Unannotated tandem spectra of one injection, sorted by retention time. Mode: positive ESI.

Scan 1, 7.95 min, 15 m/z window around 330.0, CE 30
57.071 16 | 75.027 35 | 77.042 12 | 83.086 11 | 91.058 12 | 93.037 100 | 98.985 14 | 218.869 10 | 325.292 35 | 328.339 16

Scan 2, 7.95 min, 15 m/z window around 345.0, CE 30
59.032 31 | 61.011 26 | 73.047 24 | 75.027 45 | 77.042 60 | 91.058 59 | 93.037 68 | 105.073 20 | 329.323 100 | 330.326 28

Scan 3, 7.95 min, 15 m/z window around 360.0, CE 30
57.071 37 | 71.086 24 | 81.070 18 | 90.977 29 | 93.037 57 | 95.086 23 | 109.101 16 | 341.305 27 | 353.266 100 | 354.270 27

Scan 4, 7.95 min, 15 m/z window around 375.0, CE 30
57.071 27 | 75.027 37 | 77.042 72 | 79.022 23 | 80.948 26 | 91.058 99 | 93.037 100 | 329.323 64 | 343.339 58 | 357.354 36

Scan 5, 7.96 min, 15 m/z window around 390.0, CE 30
57.071 18 | 69.070 11 | 71.086 22 | 80.948 10 | 81.070 9 | 93.037 9 | 149.023 100 | 150.027 12 | 167.034 17 | 197.201 16

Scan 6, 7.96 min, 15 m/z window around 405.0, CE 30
57.071 25 | 69.071 26 | 80.948 47 | 81.071 19 | 93.037 42 | 95.086 22 | 107.053 100 | 399.349 97 | 400.351 52 | 401.348 20

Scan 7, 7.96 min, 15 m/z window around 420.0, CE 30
57.071 57 | 71.086 100 | 80.948 26 | 85.102 62 | 89.060 22 | 107.053 34 | 119.086 95 | 149.023 88 | 237.080 25 | 413.266 39

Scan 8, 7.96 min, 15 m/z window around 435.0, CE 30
57.071 48 | 64.978 35 | 69.070 42 | 80.948 100 | 89.060 74 | 90.977 53 | 95.086 36 | 133.086 37 | 237.079 37 | 239.149 70

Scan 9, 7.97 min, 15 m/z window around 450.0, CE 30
57.071 79 | 59.061 50 | 69.071 46 | 80.948 73 | 89.060 74 | 91.058 60 | 95.086 51 | 149.023 100 | 239.149 51 | 443.333 60

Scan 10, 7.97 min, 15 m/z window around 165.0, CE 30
89.071 36 | 90.948 27 | 104.964 28 | 109.065 38 | 122.974 31 | 123.081 32 | 132.959 51 | 157.018 28 | 163.039 35 | 163.112 100

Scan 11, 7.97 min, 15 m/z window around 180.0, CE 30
95.086 20 | 116.966 34 | 119.951 17 | 123.081 23 | 130.982 30 | 132.959 29 | 149.023 22 | 159.013 100 | 163.977 24 | 177.956 18

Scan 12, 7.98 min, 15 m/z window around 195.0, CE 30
57.071 52 | 69.071 73 | 74.097 100 | 81.070 46 | 89.060 43 | 95.086 51 | 111.117 43 | 139.112 69 | 156.998 51 | 187.009 91

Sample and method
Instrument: Thermo Q Exactive Orbitrap
Sample: run type: standard; material: small molecule standard mixes; method: positive ion mode, C18 reversed phase; pulldowngroup: standards; chromatography: Reversed phase; Thermo Hypersil GOLD aQ C18 (100 x 2.1mm,1.9um); sample source: standards (STD)
Data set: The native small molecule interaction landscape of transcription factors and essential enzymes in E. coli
